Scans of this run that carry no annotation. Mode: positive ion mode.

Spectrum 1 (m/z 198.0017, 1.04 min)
<Mz>177.996 176.982 175.973 174.997 174.972 172.058 166.972 165.939 157.095 156.962 154.982 152.951 148.946 140.969 139.954 138.954 134.942 117.978 114.943 103.894</Mz>
<height>36.4 46.3 40.5 39.7 67.8 31.4 30.6 40.5 36.4 100.0 41.3 44.6 19.8 24.8 38.0 79.3 90.1 19.0 12.4 37.2</height>

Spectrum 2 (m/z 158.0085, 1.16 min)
<Mz>152.951 144.079 142.984 140.990 135.946 126.967 125.982 124.971 123.069 118.963 117.956 117.930 116.977 116.934 115.973 112.960 106.991 106.961 103.940 102.914 98.978 98.095 97.973 97.957 88.955 87.941</Mz>
<height>42.0 42.0 88.4 35.7 43.8 34.8 31.2 41.1 37.5 31.2 29.5 35.7 57.1 36.6 46.4 46.4 37.5 100.0 25.9 36.6 37.5 12.5 33.0 50.9 52.7 38.4</height>

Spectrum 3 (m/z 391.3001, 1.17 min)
<Mz>389.243 372.015 354.899 336.881 335.381 314.379 295.827 293.886 292.843 279.155 278.155 275.981 275.036 241.993 227.984 170.828 149.026 103.087 88.109</Mz>
<height>25.0 19.8 27.9 34.6 29.4 12.5 16.9 36.8 20.6 24.3 32.3 34.6 26.5 32.3 35.3 22.8 100.0 4.4 36.0</height>

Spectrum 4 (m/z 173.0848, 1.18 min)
<Mz>169.017 166.956 156.968 152.953 141.132 139.952 138.950 134.938 133.913 123.055 120.939 114.089 109.029 106.990 92.901</Mz>
<height>38.3 13.9 38.3 29.6 9.6 33.9 100.0 26.1 38.3 24.4 53.0 29.6 17.4 39.1 33.0</height>

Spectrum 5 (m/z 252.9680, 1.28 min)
<Mz>252.970 236.944 235.948 234.952 218.128 216.940 215.952 204.941 203.011 200.918 199.921 198.929 183.918 181.926 180.921 168.968 167.922 158.921 158.823 150.910 147.930 144.962 138.968 136.901 135.084 132.902 118.916 115.948</Mz>
<height>10.8 19.4 11.1 70.6 4.3 16.8 11.5 11.8 9.3 14.7 14.0 100.0 14.3 15.8 12.5 11.1 18.3 10.0 17.6 9.0 17.2 14.7 9.0 14.7 14.0 12.5 11.5 14.0</height>

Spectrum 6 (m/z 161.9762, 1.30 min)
<Mz>160.115 160.095 148.965 144.118 144.080 143.075 139.993 134.978 124.973 119.085 117.067 116.085 115.965 115.053 105.037 103.053 100.955 98.963 97.991 86.943</Mz>
<height>29.2 72.2 23.6 10.4 100.0 28.5 32.6 34.0 38.2 26.4 47.9 19.4 16.7 31.2 31.2 30.6 20.8 31.9 25.7 17.4</height>

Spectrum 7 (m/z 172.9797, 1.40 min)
<Mz>156.965 155.976 150.012 138.953 136.973 134.945 132.002 125.004 120.953 118.985 118.964 116.939 116.055 115.974 115.935 114.988 106.990 104.064</Mz>
<height>100.0 27.0 44.1 31.5 31.5 39.6 42.3 38.7 72.9 33.3 28.8 40.6 45.9 51.4 35.1 42.3 48.7 31.5</height>

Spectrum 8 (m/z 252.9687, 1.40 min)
<Mz>251.043 241.975 237.930 236.942 235.957 234.954 218.938 216.942 208.895 200.925 199.909 198.927 195.925 194.923 176.882 173.925 160.899 155.919 154.932 150.956 147.964 140.979 131.082 108.063 100.993</Mz>
<height>13.4 21.3 22.0 24.4 34.6 69.3 33.1 85.8 36.2 33.9 17.3 100.0 28.3 31.5 40.9 33.1 33.9 30.7 32.3 29.1 22.0 40.2 29.9 24.4 27.6</height>

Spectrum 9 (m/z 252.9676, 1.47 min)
<Mz>252.964 236.936 235.929 234.949 218.934 217.928 216.943 214.947 210.945 206.983 201.259 200.924 199.909 198.926 188.948 187.108 185.129 184.910 180.915 159.966 156.990 155.919 152.950 145.934 136.046 120.967 104.108</Mz>
<height>64.3 28.6 31.2 61.6 37.5 32.2 100.0 42.0 28.6 30.3 14.3 32.2 43.8 27.7 49.1 28.6 30.3 32.2 34.8 33.9 36.6 50.0 33.0 17.9 34.8 30.3 28.6</height>

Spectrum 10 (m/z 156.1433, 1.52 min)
<Mz>144.134 142.983 138.949 133.978 128.987 124.973 120.939 104.121 100.955 88.948 65.912</Mz>
<height>12.0 35.2 18.4 100.0 27.2 43.2 32.8 20.8 34.4 38.4 24.0</height>

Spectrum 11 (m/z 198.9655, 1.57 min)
<Mz>194.992 177.001 176.980 175.977 174.986 174.967 168.924 157.961 156.962 155.996 155.090 152.956 142.923 140.955 138.952 135.943 134.938 134.020 129.053 125.004 120.953 116.974 116.932 113.944 110.006 101.953 68.073 52.962</Mz>
<height>40.9 33.9 34.8 40.0 39.1 32.2 44.3 41.7 100.0 43.5 47.8 40.0 26.1 21.7 63.5 33.0 31.3 16.5 30.4 24.4 28.7 36.5 29.6 23.5 36.5 38.3 35.6 57.4</height>

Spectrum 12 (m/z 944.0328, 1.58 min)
<Mz>940.193 927.851 820.655 812.987 783.121 474.427</Mz>
<height>100.0 68.3 75.6 29.3 19.5 61.0</height>

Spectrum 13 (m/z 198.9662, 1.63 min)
<Mz>176.977 176.967 175.976 174.978 168.971 167.953 158.976 157.959 156.982 156.963 152.949 144.926 140.956 140.084 139.950 139.839 139.073 139.008 138.984 138.957 128.917 122.947 120.954 117.904 106.994 82.878</Mz>
<height>31.7 35.8 31.7 100.0 31.7 32.5 44.7 31.7 30.1 61.8 33.3 13.8 60.2 25.2 40.6 8.1 15.4 11.4 30.1 70.8 35.8 26.8 29.3 33.3 43.1 32.5</height>

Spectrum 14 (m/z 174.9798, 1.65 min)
<Mz>172.971 158.971 157.956 156.965 145.947 140.947 138.953 138.933 134.941 133.976 132.904 131.055 126.945 124.890 122.947 121.939 120.952 118.970 117.948 117.069 116.930 115.963 106.990 103.900 100.955 90.905 70.977</Mz>
<height>38.1 56.8 9.3 100.0 7.6 32.2 73.7 30.5 44.9 46.6 47.5 41.5 37.3 53.4 8.5 44.9 68.7 37.3 50.8 31.3 32.2 30.5 31.3 28.0 25.4 22.0 26.3</height>

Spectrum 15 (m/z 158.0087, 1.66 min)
<Mz>155.058 152.954 144.078 143.982 142.983 136.948 133.979 124.975 116.975 115.966 106.989 106.967 99.957 97.965 88.950 88.072</Mz>
<height>25.0 34.8 37.5 41.1 36.6 40.2 48.2 44.7 62.5 100.0 44.7 45.5 55.4 49.1 48.2 44.7</height>

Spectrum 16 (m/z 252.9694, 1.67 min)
<Mz>234.950 232.958 219.937 218.249 216.933 208.921 199.915 198.931 195.925 194.901 191.939 183.913 180.918 168.976 167.943 136.918 135.015 134.936 112.990</Mz>
<height>100.0 23.2 31.2 30.4 56.0 32.0 34.4 70.4 39.2 31.2 68.8 27.2 28.8 19.2 35.2 36.8 30.4 47.2 28.0</height>

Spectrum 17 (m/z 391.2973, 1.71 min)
<Mz>372.886 340.393 338.908 334.860 316.901 311.383 308.203 274.967 274.862 270.847 240.914 198.883 169.097 149.022 62.054</Mz>
<height>28.4 31.1 29.7 29.7 36.5 32.4 23.6 9.5 25.7 20.3 7.4 19.6 25.7 100.0 4.1</height>

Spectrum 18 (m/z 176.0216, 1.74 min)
<Mz>174.114 169.053 164.976 158.956 156.964 156.927 153.935 146.835 143.969 140.945 138.972 138.949 133.976 132.006 131.043 122.954 117.069 116.976 115.052 107.992 106.995 104.027 103.126 102.013 98.961</Mz>
<height>10.5 21.0 24.5 19.0 100.0 25.5 12.5 22.0 17.0 19.0 18.5 36.0 20.5 14.0 18.0 19.5 16.0 26.5 27.0 23.0 26.5 21.5 20.5 15.5 18.5</height>

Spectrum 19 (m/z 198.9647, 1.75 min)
<Mz>193.910 192.991 188.975 179.913 176.973 174.970 170.968 158.961 156.961 152.953 148.950 139.952 138.975 138.956 135.913 134.939 125.004 123.942 123.075 122.952 120.954 119.960 119.087 116.927 114.943 106.899 100.108</Mz>
<height>42.3 52.2 36.9 27.9 47.8 100.0 37.8 36.0 16.2 27.9 34.2 28.8 31.5 72.9 15.3 58.5 36.0 22.5 12.6 30.6 65.8 34.2 38.7 39.6 34.2 40.6 27.9</height>

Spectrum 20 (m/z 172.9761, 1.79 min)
<Mz>166.971 163.960 162.948 156.962 156.100 154.946 153.035 152.947 149.950 142.982 142.949 139.952 138.955 136.918 135.939 134.940 131.922 130.002 128.951 127.012 120.989 118.965 116.981 116.929 114.988 110.018 98.048 97.969 73.014</Mz>
<height>33.8 35.3 26.6 100.0 38.1 28.1 9.4 31.7 28.1 32.4 32.4 31.7 30.2 26.6 25.9 53.2 25.9 25.2 25.9 33.8 30.9 24.5 35.3 23.7 21.6 39.6 38.8 22.3 13.0</height>

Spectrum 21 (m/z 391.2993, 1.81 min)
<Mz>389.263 344.741 343.198 341.246 331.134 314.846 311.869 302.884 299.857 288.865 265.019 261.863 258.896 254.883 251.078 211.023 149.025 123.124</Mz>
<height>18.9 10.1 21.3 14.2 19.5 4.7 25.4 16.6 9.5 18.3 20.7 32.5 22.5 34.9 7.7 18.3 100.0 30.8</height>

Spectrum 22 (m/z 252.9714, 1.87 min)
<Mz>236.938 235.960 234.952 234.941 218.941 217.928 216.941 202.895 201.932 200.949 198.926 183.910 180.920 170.924 151.005 150.920 134.943 130.006 106.994 95.083</Mz>
<height>31.5 35.1 64.8 28.8 41.4 33.3 98.2 17.1 36.0 43.2 100.0 26.1 39.6 39.6 38.7 37.8 35.1 24.3 22.5 30.6</height>

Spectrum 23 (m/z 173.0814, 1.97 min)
<Mz>157.969 156.964 138.953 134.943 120.954 116.926 115.050 106.992 105.075 104.113 97.967 90.903 48.065</Mz>
<height>18.8 37.5 100.0 28.6 40.2 38.4 25.0 28.6 44.7 42.8 51.8 27.7 9.8</height>

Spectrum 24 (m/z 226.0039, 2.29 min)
<Mz>193.924 184.970 172.962 166.961 162.945 156.976 149.945 147.083 145.099 140.978 139.889 138.967 138.932 120.954 116.934 107.086 103.968 101.951 101.022 91.053 73.975</Mz>
<height>29.9 24.4 30.7 22.0 29.1 30.7 27.6 32.3 37.8 33.1 43.3 100.0 31.5 23.6 22.8 32.3 33.1 13.4 40.9 27.6 37.8</height>

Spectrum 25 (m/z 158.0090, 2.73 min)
<Mz>143.071 142.982 140.983 138.951 134.977 134.943 133.979 124.975 120.938 117.960 116.974 115.972 115.966 115.961 113.974 113.959 109.023 106.992 106.961 101.975 97.961 88.952</Mz>
<height>33.6 29.0 26.0 37.4 38.9 27.5 100.0 37.4 26.7 27.5 28.2 48.9 29.8 34.4 34.4 19.1 13.7 44.3 30.5 33.6 26.7 36.6</height>

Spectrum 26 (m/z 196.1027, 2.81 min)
<Mz>188.973 174.989 172.944 168.914 158.131 157.184 156.964 154.949 152.909 139.953 139.062 138.953 137.975 136.974 135.149 133.990 130.966 120.952 96.940</Mz>
<height>24.4 28.1 22.2 20.0 17.0 8.1 100.0 20.7 37.0 35.5 8.1 69.6 28.1 22.2 31.1 29.6 18.5 14.1 40.0</height>

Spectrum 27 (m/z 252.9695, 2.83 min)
<Mz>236.945 234.950 225.916 218.933 217.937 216.933 209.926 200.929 198.931 192.941 186.926 183.907 180.921 168.924 164.982 158.931 156.978 97.954</Mz>
<height>27.6 94.3 29.3 39.8 56.9 31.7 33.3 33.3 100.0 39.8 27.6 31.7 40.6 21.9 27.6 26.8 31.7 34.2</height>

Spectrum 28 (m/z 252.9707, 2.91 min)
<Mz>240.926 239.246 235.196 234.949 220.953 219.934 218.935 217.943 216.942 216.907 208.915 203.942 201.827 200.926 199.929 198.933 185.904 178.022 177.086 176.935 172.942 168.919 165.901 162.940 161.832 146.910 137.055 132.043 130.011</Mz>
<height>15.8 14.6 8.2 65.8 26.0 17.7 20.3 25.3 44.9 25.3 29.7 34.2 9.5 21.5 24.0 100.0 32.3 16.5 14.6 15.2 28.5 22.8 31.0 20.3 19.0 20.3 24.0 8.2 22.2</height>

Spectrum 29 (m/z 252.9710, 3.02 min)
<Mz>238.891 237.798 236.948 235.950 234.957 218.946 217.943 216.943 216.063 214.895 212.944 212.912 208.998 203.939 203.863 200.915 198.927 196.940 192.947 186.214 183.923 183.093 182.977 175.996 173.088 171.101 165.094 161.058 133.074</Mz>
<height>29.4 11.9 35.7 28.6 31.0 42.8 15.9 74.6 18.2 28.6 43.7 22.2 35.7 19.8 23.0 7.1 100.0 21.4 31.7 6.3 20.6 23.8 31.7 20.6 38.9 29.4 31.7 23.8 37.3</height>

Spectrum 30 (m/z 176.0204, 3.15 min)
<Mz>168.968 168.950 158.971 156.964 151.988 150.055 144.943 140.957 138.951 133.017 132.943 128.946 122.947 120.949 116.975 113.058 107.117 106.994 96.993 88.953 49.941</Mz>
<height>60.6 36.4 90.9 100.0 44.4 42.4 37.4 52.5 78.8 23.2 8.1 11.1 39.4 53.5 34.3 36.4 35.4 47.5 48.5 44.4 57.6</height>

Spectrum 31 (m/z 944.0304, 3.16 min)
<Mz>856.299 853.715 848.716 846.658 843.366 824.057 817.568 804.650 797.035 793.157 764.425 335.247 313.967 293.150</Mz>
<height>69.3 48.7 48.7 89.8 28.2 92.4 71.8 66.7 100.0 92.4 71.8 82.1 51.3 100.0</height>

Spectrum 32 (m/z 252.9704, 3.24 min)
<Mz>236.948 235.935 234.951 224.918 216.938 215.920 200.919 199.926 198.956 198.929 195.911 194.956 194.909 192.881 178.921 172.970 170.969 165.901 160.856 160.135 148.948 140.068 137.099 136.115 134.945 130.013 100.919 95.108</Mz>
<height>21.2 9.5 100.0 25.1 50.3 31.3 20.7 21.2 20.7 60.4 14.0 7.8 16.8 24.0 31.3 6.1 26.8 20.7 16.2 23.5 22.4 16.2 21.8 26.2 20.1 20.1 19.6 25.7</height>

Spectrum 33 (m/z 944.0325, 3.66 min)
<Mz>898.545 869.560 856.766 840.630 816.630 787.908 766.342 752.569 745.782 676.009 562.763 554.812 405.898 403.124 341.210 309.088 226.074 203.031</Mz>
<height>60.9 52.2 65.2 56.5 80.5 58.7 84.8 100.0 84.8 32.6 60.9 80.5 13.0 13.0 63.1 78.3 67.4 78.3</height>

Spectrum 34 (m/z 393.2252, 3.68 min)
<Mz>380.944 377.897 365.845 358.980 354.892 347.886 347.159 341.935 338.810 336.867 333.242 330.899 322.893 313.206 309.162 305.164 302.839 284.116 281.094 278.106 275.939 274.852 248.041 236.912 235.056 229.044 228.102 189.976 183.123 167.034 154.979 150.024 149.033</Mz>
<height>68.6 66.7 43.1 78.4 92.1 96.0 58.8 66.7 58.8 60.8 72.5 98.0 58.8 78.4 66.7 54.9 64.7 56.9 100.0 80.4 74.5 70.6 98.0 54.9 62.7 56.9 88.2 84.3 25.5 94.1 54.9 72.5 86.3</height>

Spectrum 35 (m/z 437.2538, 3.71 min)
<Mz>435.262 435.217 435.183 390.890 380.354 375.201 374.107 373.914 369.348 368.878 366.276 365.800 343.917 337.207 335.349 333.173 319.031 314.927 314.874 314.207 312.840 310.868 299.103 298.869 296.863 293.126 285.990 280.007 275.972 267.055</Mz>
<height>38.0 36.6 43.7 46.5 43.7 40.9 100.0 88.8 43.7 56.3 78.9 45.1 63.4 71.9 90.2 31.0 35.2 40.9 18.3 43.7 31.0 90.2 60.6 64.8 56.3 21.1 53.5 45.1 54.9 39.5</height>

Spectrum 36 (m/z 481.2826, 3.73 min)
<Mz>479.288 474.562 449.069 441.203 427.351 403.736 391.248 386.175 359.866 358.862 348.937 343.106 338.879 325.176 314.857 311.324 308.860 301.071 272.774 250.964 205.047 198.895 196.912 196.890 181.044 104.105</Mz>
<height>57.7 57.7 57.7 71.2 100.0 73.1 69.3 84.6 88.5 25.0 65.4 90.4 88.5 71.2 69.3 78.8 94.3 65.4 11.5 57.7 73.1 53.9 23.1 32.7 73.1 73.1</height>

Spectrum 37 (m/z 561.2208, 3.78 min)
<Mz>535.219 526.154 517.188 516.183 500.052 499.163 497.115 471.174 464.870 462.205 460.181 456.144 448.778 416.172 406.930 400.065 394.816 370.134 366.954 354.116 353.118 343.279 325.110 284.031 279.145 279.105 254.095 252.091 248.106 239.083 234.089 231.139 177.113 155.083 133.088 108.079</Mz>
<height>23.2 33.9 40.2 64.3 36.6 30.3 32.2 25.0 33.9 17.9 42.8 22.3 40.2 33.0 33.9 27.7 30.3 33.9 31.2 39.3 100.0 17.9 30.3 17.0 29.5 21.4 40.2 36.6 48.2 39.3 39.3 33.0 21.4 22.3 37.5 30.3</height>

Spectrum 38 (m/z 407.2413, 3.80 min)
<Mz>405.172 405.161 387.917 381.153 370.041 369.360 362.980 349.190 346.010 345.074 341.246 335.243 321.852 319.134 318.135 305.157 290.895 282.996 278.338 274.852 267.175 263.018 254.911 248.172 246.751 237.096 228.087 227.090 223.127 220.876 205.138 190.052 180.097 176.105 156.892 123.078</Mz>
<height>41.1 60.7 71.4 67.9 69.7 69.7 69.7 51.8 39.3 46.4 78.6 80.4 73.2 66.1 100.0 64.3 60.7 71.4 78.6 66.1 60.7 53.6 71.4 76.8 58.9 46.4 91.1 44.6 80.4 85.7 58.9 46.4 78.6 76.8 50.0 82.2</height>

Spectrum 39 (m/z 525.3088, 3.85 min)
<Mz>523.331 523.290 511.835 495.150 492.245 491.446 491.150 486.460 484.197 467.168 456.216 455.800 453.860 442.190 440.192 435.324 426.146 410.228 407.238 396.890 395.880 392.813 384.467 380.877 367.159 353.304 344.076 338.154 321.117 317.057 299.044 283.069 269.105 260.095 194.115 160.982</Mz>
<height>31.3 52.2 59.7 64.2 49.2 55.2 41.8 41.8 56.7 41.8 100.0 89.5 44.8 80.6 53.7 47.7 35.8 47.7 71.6 70.1 56.7 73.1 59.7 49.2 56.7 61.2 64.2 44.8 43.3 56.7 37.3 59.7 59.7 43.3 38.8 58.2</height>

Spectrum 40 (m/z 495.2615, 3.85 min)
<Mz>493.270 491.808 490.731 489.044 468.094 457.139 451.188 438.844 437.228 435.221 430.326 424.127 423.254 418.851 406.857 406.809 395.179 389.828 380.947 371.021 369.000 365.887 360.410 357.228 323.203 311.110 283.921 282.939 276.928 270.177 253.106 252.983 240.087 201.121 98.064</Mz>
<height>45.5 27.3 19.7 40.9 45.5 28.8 51.5 56.1 39.4 43.9 54.5 50.0 51.5 51.5 74.3 59.1 51.5 31.8 56.1 72.7 63.6 75.7 86.4 66.6 63.6 18.2 80.3 100.0 75.7 25.7 25.7 21.2 40.9 39.4 78.8</height>

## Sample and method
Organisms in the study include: Acropora, Porites
Mass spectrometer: maXis
Transect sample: C
Setting: Starbuck island
Material: coral or algae tissue disc
Extract: 70% methanol
Method: maXis qTOF positive mode
Study: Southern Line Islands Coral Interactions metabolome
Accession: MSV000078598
